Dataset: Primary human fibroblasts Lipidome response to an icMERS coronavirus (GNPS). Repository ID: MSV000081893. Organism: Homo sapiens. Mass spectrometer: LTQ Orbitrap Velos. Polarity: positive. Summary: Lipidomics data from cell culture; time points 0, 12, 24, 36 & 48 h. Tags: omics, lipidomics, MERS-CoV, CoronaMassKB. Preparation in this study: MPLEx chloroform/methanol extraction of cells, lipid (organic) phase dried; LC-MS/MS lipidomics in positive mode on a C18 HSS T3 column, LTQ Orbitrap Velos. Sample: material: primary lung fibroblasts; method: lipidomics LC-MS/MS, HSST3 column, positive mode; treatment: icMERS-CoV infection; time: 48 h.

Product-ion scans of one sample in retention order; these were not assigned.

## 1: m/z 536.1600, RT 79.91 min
#mass,intensity
299.0610,100
281.0504,59
149.0444,49
415.0354,47
344.9753,20
359.0275,16
167.0550,14
476.8689,11
417.8561,11
221.0836,10
223.0630,10
341.0170,8
239.0941,6
326.9648,5
320.9188,4
147.0652,3
225.0422,3
503.1057,3
358.8440,3
355.0687,2
451.8607,2
297.0808,2
322.9141,2
302.9086,2
283.0299,1
392.8494,1
434.8578,1

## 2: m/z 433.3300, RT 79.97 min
#mass,intensity
320.9728,100
323.0032,71
289.1689,32
415.4014,29
275.1331,24
416.4375,19
318.9760,12
208.9979,10
126.9850,9
321.9743,8
307.3071,8
210.9825,7
149.1654,6
293.1970,6
324.0040,5
345.2977,4
373.3175,4
99.0306,3
405.4637,3
387.4606,3
375.3860,3
342.9315,2
377.3479,2
392.3324,2
361.3979,2
273.7090,2
127.9210,1
390.3720,1

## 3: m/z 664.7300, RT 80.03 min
#mass,intensity
608.4993,100
646.8437,41
647.8179,24
607.6074,15
552.4523,14
629.6750,7
551.4322,3
609.4521,3

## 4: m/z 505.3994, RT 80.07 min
#mass,intensity
487.5168,100
488.4046,23
445.3609,17
497.1085,16
283.1730,13
431.3093,13
469.5672,11
417.0420,10
447.3753,10
459.5056,7
489.0796,7
470.5240,7
419.4849,7
420.4013,6
496.4676,6
279.2057,6
281.0783,6
193.1559,6
299.1324,5
405.7155,5
379.3203,5
463.3115,5
282.0022,4
391.2459,4
503.4665,4
209.1583,3
446.5087,3
357.0467,3

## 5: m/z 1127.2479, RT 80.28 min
#mass,intensity
1127.2408,100
1110.0745,11
1109.1595,10
1067.2770,10
1092.2745,7
1055.2520,4
966.0513,4
1077.5997,4
995.2844,4
787.8583,4
1089.4323,3
620.9341,3
902.7206,3
864.0007,3
771.0038,3
396.7482,2
991.6729,2
461.7659,2
977.6178,2
999.2305,2
500.5027,2
1083.1406,2
895.6332,2
537.6334,2
357.9590,2
953.2189,2
317.3135,2
230.1531,1

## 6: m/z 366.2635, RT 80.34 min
#mass,intensity
348.2340,100
349.2908,31
306.2408,24
307.1640,20
320.7108,14
239.2814,10
338.4212,9
324.2178,9
304.3127,8
277.2092,8
330.3078,7
321.3724,6
169.0912,6
278.0351,6
236.2386,6
309.1196,5
323.2661,5
357.3311,5
272.2831,5
217.9984,5
123.0745,5
308.2476,4
235.1350,4
332.7602,4
202.1788,4
310.3260,3
180.2106,3
281.0904,3

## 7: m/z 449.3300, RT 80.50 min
#mass,intensity
431.4930,100
290.2298,75
291.2033,65
141.0942,56
289.1770,41
433.2899,36
389.1903,29
309.3309,29
142.1860,28
308.2997,24
432.4593,21
390.7770,18
391.4110,17
405.4013,16
387.3947,11
86.1191,7
337.3825,7
149.1058,6
403.4463,6
361.3977,5
408.2857,5
266.2157,4
393.4850,4
329.2392,4
257.2910,3
189.2196,3
111.0670,3
427.6982,3

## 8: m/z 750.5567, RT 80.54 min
#mass,intensity
364.3123,100
732.7198,76
390.3737,70
626.7261,38
387.2856,33
392.2553,28
733.8762,21
361.3951,19
692.6937,18
707.5593,17
690.8373,17
609.5869,12
714.7571,11
663.6649,10
665.4899,9
569.5024,8
618.8101,8
655.8335,8
693.6080,7
691.6136,7
366.3970,7
426.3795,7
603.1841,6
716.1956,6
185.2397,6
495.3491,5
602.5773,5
487.4221,5

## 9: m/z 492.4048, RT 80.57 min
#mass,intensity
475.5486,100
447.4243,87
433.2788,34
432.5232,31
457.5000,24
434.4575,22
418.4489,21
451.3404,20
404.3796,19
449.2578,15
405.2884,15
435.3774,15
392.8217,15
446.4475,14
476.3912,13
464.5601,13
483.4584,13
354.3080,13
460.5038,12
473.8905,10
371.2972,10
181.0498,9
484.0850,9
306.2851,9
414.3232,8
403.6978,8
282.2668,8
335.3821,7

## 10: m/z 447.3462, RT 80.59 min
#mass,intensity
289.1395,100
141.1190,60
307.2221,27
85.1060,12
99.0963,10
431.1729,6
149.0097,4
429.3802,3
430.2990,2
141.8971,1

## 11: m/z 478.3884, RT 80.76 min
#mass,intensity
460.5342,100
461.5146,58
420.3413,25
436.8780,20
418.5123,19
459.5241,17
378.2973,11
433.4034,9
434.2377,8
450.2707,7
417.2510,7
400.3384,6
443.4437,6
425.3279,6
360.3538,6
361.2261,6
390.2604,5
335.1814,5
364.1790,5
432.7764,5
395.6778,5
205.2056,5
416.4800,5
371.6777,5
393.1459,5
267.2001,4
366.3654,4
405.3641,4

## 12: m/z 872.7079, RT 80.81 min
#mass,intensity
184.1740,100
854.9961,39
813.8308,31
812.9045,20
855.9391,18
837.2239,17
687.8425,14
771.7157,9
798.9755,7
689.7784,6
700.7924,5
787.7400,5
814.6556,5
724.7156,5
694.8907,4
575.7633,4
809.5364,4
826.8441,4
723.7028,4
459.4873,4
460.4456,4
551.7150,4
501.6819,4
446.3542,3
427.3714,3
845.2953,3
434.3968,3
713.7765,3

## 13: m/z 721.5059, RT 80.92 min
#mass,intensity
703.7261,100
704.7523,66
661.6094,39
685.6840,27
595.4951,26
184.1397,25
663.5895,25
705.6382,20
662.7534,18
636.2882,16
676.7064,16
185.1123,15
702.6833,14
660.9532,13
686.7783,13
696.3669,13
594.7183,11
609.5092,11
549.7743,10
574.4528,10
409.2861,10
577.4851,9
644.6160,9
535.4492,8
483.5670,8
603.6250,8
464.4237,8
713.3311,8

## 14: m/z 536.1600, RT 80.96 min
#mass,intensity
299.0611,100
281.0505,60
415.0355,57
149.0445,39
476.8690,18
359.0276,16
503.1060,12
167.0550,11
344.9756,11
223.0629,10
221.0836,10
341.0170,8
417.8557,7
239.0939,6
297.0815,3
320.9178,2
326.9644,2
451.8618,2
147.0653,2
225.0427,2
358.8438,1
302.9084,1
355.0686,1
433.8497,1

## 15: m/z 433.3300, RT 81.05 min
#mass,intensity
98.9839,100
210.9492,15
208.9523,11
212.9456,2
149.0230,1
320.9184,1
100.9880,1

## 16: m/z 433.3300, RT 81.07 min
#mass,intensity
320.9358,100
322.9471,82
275.1920,27
415.3724,24
289.1869,23
141.0993,17
318.9689,17
127.0551,17
416.3481,15
321.9554,13
210.8734,11
293.2929,9
209.0249,6
85.1041,6
307.2819,5
373.3521,5
323.9297,4
99.1196,3
154.0662,3
375.2803,3
148.9858,3
288.3251,2
397.4174,2
345.1304,2
287.1827,2
346.3847,2
343.1050,2
359.2220,2

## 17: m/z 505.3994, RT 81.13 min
#mass,intensity
487.5323,100
497.0476,46
447.4259,26
445.4572,19
417.2844,12
283.1759,11
319.3230,9
379.3553,8
463.2386,8
489.3300,7
443.6685,7
297.2001,7
470.3322,6
431.2611,6
415.9308,6
462.0236,6
281.2164,6
407.4059,5
235.2888,5
393.4626,5
399.2809,5
442.3283,5
418.2600,5
464.0448,5
221.1075,4
282.2525,4
478.0236,4
174.1923,4

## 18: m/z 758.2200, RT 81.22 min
#mass,intensity
184.0726,100
299.0607,32
359.0271,20
281.0502,19
415.0350,18
355.0686,16
149.0443,16
429.0872,11
221.0836,11
341.0164,10
225.0419,8
239.0939,7
503.1028,4
167.0550,4
285.0085,4
344.9748,4
146.9811,2
474.9988,2
295.1021,2
574.4863,1
124.9993,1

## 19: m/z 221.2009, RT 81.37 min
#mass,intensity
221.2004,100
160.9261,3
165.0546,1
179.1055,1
117.9205,1
192.1611,1
151.1223,1
193.1208,1
161.9290,1

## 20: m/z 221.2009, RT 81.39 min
#mass,intensity
203.1592,100
161.0660,24
179.2164,21
204.0836,15
193.1683,15
165.0576,10
137.1420,9
180.1364,8
162.9986,8
204.9443,6
185.0576,6
133.1479,6
178.1253,6
150.1063,5
177.1086,4
190.2215,4
125.1660,4
95.1286,4
121.1120,3
101.0940,3
109.0985,3
159.1619,2
135.0740,2
186.2402,2
192.0424,2
153.1119,2
146.1322,1

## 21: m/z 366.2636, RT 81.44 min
#mass,intensity
348.2670,100
349.2976,40
306.2567,25
330.3026,15
320.2930,12
321.3073,10
331.3106,9
309.1246,8
267.1668,7
308.2982,7
307.0625,7
324.3381,7
303.8977,5
252.0397,5
293.2337,4
279.2298,4
296.3623,4
194.0565,4
239.2987,4
263.2297,4
356.8293,4
269.2271,3
282.2870,3
347.1746,3
268.2891,3
137.0739,3
278.3356,3
161.1298,3

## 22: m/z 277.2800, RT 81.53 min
#mass,intensity
146.0835,100
132.0710,36
259.2380,12
235.1449,7
203.0706,5
221.1549,3
217.1820,3
231.2097,2
241.2851,2
260.1739,2
146.9132,2
151.1864,2
165.0853,1

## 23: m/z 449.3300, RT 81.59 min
#mass,intensity
431.4203,100
291.2239,69
290.2353,42
141.1579,34
142.1440,31
432.4773,24
289.2654,20
391.3740,19
433.3183,18
309.2965,17
389.2610,16
413.3561,14
143.0710,11
308.3026,8
361.1439,6
379.2092,6
329.2147,6
365.2274,6
393.2181,6
325.3503,5
385.3370,5
287.2775,4
349.3196,4
149.0756,3
267.2671,3
177.0770,3
307.2129,3
237.2278,3

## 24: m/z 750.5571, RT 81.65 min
#mass,intensity
732.9067,100
390.3372,86
364.3729,72
387.3073,52
626.7150,50
392.4584,37
609.6215,30
707.7709,26
690.8706,21
715.7607,16
733.9489,16
365.9944,15
184.0726,14
361.3236,14
664.1621,13
665.2267,11
687.7053,10
706.7021,10
292.8256,9
565.6939,8
652.6628,8
469.3708,8
426.3695,8
591.7389,7
697.7701,7
640.4477,7
691.8789,7
710.6653,7

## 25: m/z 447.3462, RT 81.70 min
#mass,intensity
289.0978,100
141.0606,52
307.1854,32
85.1022,11
99.0982,10
431.2299,6
149.0242,4
429.4138,3
286.9777,1
430.4403,1
83.0517,1

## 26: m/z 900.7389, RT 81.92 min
#mass,intensity
183.9931,100
883.8911,65
882.9237,65
840.9181,40
841.8380,31
601.6136,22
599.7155,20
839.9185,17
815.6088,16
782.6218,15
854.9103,15
618.3511,12
627.6633,12
603.7312,11
837.9546,11
842.9177,11
882.0112,10
868.9062,10
739.5742,9
824.6101,8
856.9532,7
826.8661,7
865.8662,7
891.5067,7
616.8892,7
753.9420,6
884.8491,6
446.4933,6

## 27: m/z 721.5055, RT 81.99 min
#mass,intensity
184.0726,100
185.0764,11
95.0859,3
624.8781,3
147.9576,3
104.8612,3
166.9622,3
601.9586,2

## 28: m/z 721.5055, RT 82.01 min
#mass,intensity
703.7087,100
595.4308,44
661.7428,40
702.7216,39
663.4291,39
184.0860,36
704.6002,27
660.8885,18
597.7483,17
686.6219,14
503.4966,14
636.3376,12
601.5948,10
580.6648,10
461.4235,10
562.8422,9
713.7917,8
645.7911,8
356.3883,8
416.3875,8
676.7578,8
659.3849,8
521.6337,8
533.4265,8
621.7662,8
591.4856,7
705.6995,7
637.2653,7

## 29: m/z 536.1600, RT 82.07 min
#mass,intensity
299.0609,100
281.0503,60
149.0443,50
415.0352,48
344.9750,21
359.0273,16
167.0549,15
476.8686,14
417.8557,12
223.0629,10
221.0834,10
341.0167,9
239.0941,7
326.9648,5
320.9188,4
503.1053,3
225.0421,3
147.0654,3
358.8428,3
355.0683,2
322.9135,2
451.8587,2
297.0815,2
302.9079,2
434.8585,2
433.8510,1
283.0289,1

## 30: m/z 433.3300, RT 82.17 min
#mass,intensity
98.9839,100
210.9490,13
208.9520,11
109.1010,1
212.9475,1
100.9883,1
320.9176,1
149.0235,1

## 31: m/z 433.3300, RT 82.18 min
#mass,intensity
320.9735,100
322.9680,92
415.4102,32
289.2813,24
275.1886,22
416.4247,21
141.1675,20
321.9192,14
210.9763,13
319.0089,13
208.9804,9
127.1696,9
307.2595,8
345.2447,8
293.3182,8
323.9708,7
373.2937,6
149.0857,5
319.9660,4
99.1114,4
343.1365,3
285.1808,3
327.4020,2
369.3617,2
279.3163,2
417.2482,2
315.2730,2
392.3716,2

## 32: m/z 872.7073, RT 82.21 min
#mass,intensity
184.1462,100
855.0110,58
855.9673,24
812.8474,22
687.8623,20
813.8395,17
689.4731,9
845.1221,8
837.8829,7
787.6575,7
836.9233,7
814.9364,7
768.7318,6
661.3331,6
757.5377,6
780.8057,5
587.4825,5
617.5830,5
606.9649,5
573.6913,5
575.6683,5
810.9131,4
744.7281,4
802.0698,4
842.7394,4
752.7283,4
582.6266,4
799.8331,4

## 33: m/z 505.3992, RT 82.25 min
#mass,intensity
487.5274,100
445.4385,22
447.3363,21
469.4324,17
497.0482,16
463.5211,10
283.2279,10
488.5298,8
417.1909,6
281.1960,6
489.2574,6
123.1449,6
461.3731,5
223.2326,5
403.4185,5
282.2139,5
221.1985,5
431.4457,5
235.2220,4
415.3517,4
307.2981,4
297.2724,4
420.5047,4
194.2143,4
343.1964,3
459.7385,3
193.2320,3
321.2650,3

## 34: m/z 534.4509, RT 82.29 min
#mass,intensity
517.4784,100
516.5286,91
474.3802,37
498.4870,24
475.2690,18
385.3224,13
476.3589,10
457.7433,9
445.4304,9
518.4467,8
450.2262,7
460.4796,7
352.3703,7
436.3233,7
439.3915,7
471.0490,7
279.3081,6
375.3407,6

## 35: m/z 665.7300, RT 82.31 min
#mass,intensity
665.7343,100
352.3925,56
353.3958,23
647.7240,16
646.7195,14
356.3875,7
357.3908,2
338.3767,2
339.3792,1

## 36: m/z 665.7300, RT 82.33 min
#mass,intensity
609.4771,100
647.8719,86
646.8953,65
648.8140,34
608.5350,33
630.7230,14
553.3945,10

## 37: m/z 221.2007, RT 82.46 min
#mass,intensity
221.2005,100
160.9262,3
165.0543,1
117.9208,1
179.1063,1
192.1615,1
193.1218,1
161.9292,1
151.1219,1
161.0958,1

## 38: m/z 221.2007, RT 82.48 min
#mass,intensity
203.1673,100
193.1435,30
161.0298,24
175.1002,23
165.1753,19
151.0857,18
179.1696,12
204.1614,11
161.8858,10
124.9798,9
137.9564,7
177.1477,7
150.1840,6
122.9182,6
149.1756,5
121.1453,5
119.1197,5
180.2291,5
173.0211,4
124.1082,3
184.0296,3
80.9817,3
201.2291,3
129.0049,3
164.0699,3
158.0166,2
133.1095,2
195.8858,2

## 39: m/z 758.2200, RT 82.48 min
#mass,intensity
184.0725,100
299.0605,33
359.0269,20
281.0499,19
415.0350,18
355.0681,16
149.0441,14
221.0831,11
341.0164,10
429.0871,10
225.0416,7
239.0938,7
503.1047,5
167.0551,4
344.9750,3
475.0007,2
285.0073,2
295.1016,2
146.9813,1
147.0641,1
574.4800,1

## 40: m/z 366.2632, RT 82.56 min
#mass,intensity
348.2796,100
349.3510,52
324.3615,36
306.2865,24
330.3900,17
308.3718,12
310.3578,12
282.3404,9
265.3120,8
296.3217,8
139.1385,8
331.7721,7
180.1450,7
357.0019,7
177.1635,7
252.2449,6
309.2099,6
152.1985,6
239.1998,6
339.3864,6
240.2857,6
263.3239,5
279.1463,5
226.2677,4
336.3331,4
148.1768,4
232.2768,4
281.3034,3

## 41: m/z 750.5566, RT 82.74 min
#mass,intensity
364.3047,100
732.6858,79
390.3229,60
626.7719,44
387.1959,38
733.5625,25
690.5573,25
392.3580,21
707.6449,21
715.6970,15
663.6018,15
665.3435,15
565.4219,14
692.8501,10
741.8547,10
361.3076,9
365.3739,9
618.6059,9
518.1696,9
547.8011,9
484.3132,9
706.6390,9
689.5934,8
359.2401,7
718.5295,7
184.0494,7
603.8752,7
632.6646,7

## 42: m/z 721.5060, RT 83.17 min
#mass,intensity
703.7697,100
704.7234,51
184.1319,46
595.3535,32
661.7018,26
703.0715,26
580.6760,22
597.6130,21
663.6074,21
685.5914,20
636.4128,16
662.5760,13
634.6226,13
647.3176,12
533.5274,12
705.6115,11
633.5933,11
353.2635,11
602.7029,10
573.6246,10
503.5237,9
558.8953,8
373.2963,8
590.6968,8
691.5275,8
492.4251,8
575.5812,7
535.4622,7

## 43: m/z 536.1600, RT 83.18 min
#mass,intensity
299.0608,100
281.0502,58
415.0351,56
149.0443,38
476.8685,18
359.0272,15
167.0548,14
503.1053,13
344.9750,12
221.0834,10
223.0628,9
417.8553,8
341.0168,8
239.0939,5
320.9182,3
297.0823,3
326.9645,3
147.0650,2
225.0423,2
355.0682,2
451.8593,2
358.8434,1
322.9123,1
302.9082,1
434.8572,1
433.8485,1

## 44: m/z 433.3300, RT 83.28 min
#mass,intensity
98.9839,100
210.9492,14
208.9525,11
320.9171,1

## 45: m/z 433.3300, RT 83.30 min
#mass,intensity
320.9914,100
322.9447,93
275.1213,39
289.2367,34
415.4346,30
416.4003,19
141.1604,15
318.9282,15
321.9352,14
211.0053,13
127.1561,10
323.8892,9
293.2310,8
373.4182,7
209.0727,6
99.1247,6
345.2788,5
343.1680,4
397.2683,4
149.0960,4
307.3492,4
391.4206,4
320.0081,3
154.1975,3
414.7573,3
288.0772,3
344.1941,3
348.3178,2

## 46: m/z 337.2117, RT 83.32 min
#mass,intensity
319.3779,100
277.2361,21
320.1639,18
279.1930,12
295.2600,8
301.2343,8
179.1928,7
253.2030,7
195.2230,6
278.1022,6
273.2186,5
309.1783,5
163.1998,5
223.2103,4
302.1222,4
305.3714,4
189.0341,3
105.0243,3
182.1976,3
251.1434,3
109.1042,3
262.3147,3
205.2577,3
239.2556,3
123.0991,3
235.2924,3
259.2150,3
147.1604,3

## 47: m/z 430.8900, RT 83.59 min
#mass,intensity
320.9300,100
318.9714,48
343.1573,15
413.3638,12
208.8969,10
342.1392,4
210.9377,4
412.4327,4
414.4846,3
321.8268,2
371.2952,2
357.2908,2
223.1412,2
346.1588,2
99.0478,1
210.0410,1

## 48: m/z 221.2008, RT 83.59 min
#mass,intensity
221.2004,100
160.9262,3
161.9296,1
179.1060,1
193.1212,1
165.0539,1

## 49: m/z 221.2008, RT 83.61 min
#mass,intensity
203.0723,100
161.1116,35
175.0977,32
179.1322,31
165.0053,26
204.0428,14
193.1656,12
150.1801,11
162.0152,10
125.0165,9
95.1288,9
151.1319,9
133.1108,9
149.1642,8
118.1240,8
205.2229,7
163.0764,6
186.0183,6
197.2212,5
147.0210,4
185.0737,2
104.1174,2
113.1142,2
109.0889,2
85.0833,2

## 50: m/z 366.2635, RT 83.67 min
#mass,intensity
348.3454,100
349.3746,43
306.2176,29
307.1882,12
321.3136,11
322.1377,10
279.1610,9
269.0888,8
266.2089,8
181.0817,7
265.1471,6
308.1502,6
296.3708,6
324.2476,6
239.2758,6
309.1575,6
226.1856,5
293.2093,5
281.2910,4
331.2393,4
289.3405,4
264.1862,3
284.3022,3
254.0893,3
251.2813,3
171.9371,3
312.3285,3
323.2444,3

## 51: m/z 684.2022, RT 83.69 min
#mass,intensity
552.6058,100
359.0274,100
355.0687,61
341.0168,49
429.0878,37
221.0833,32
225.0422,31
149.0443,26
239.0939,21
132.1378,20
285.0088,19
299.0609,18
281.0503,10
400.9828,9
167.0549,8
418.9929,7
223.0623,6
475.0016,6
415.0349,3
295.1025,3
266.9977,3
489.0558,3
207.0324,2
342.9967,2
227.0222,2
324.9835,2
147.0635,1
569.4056,1
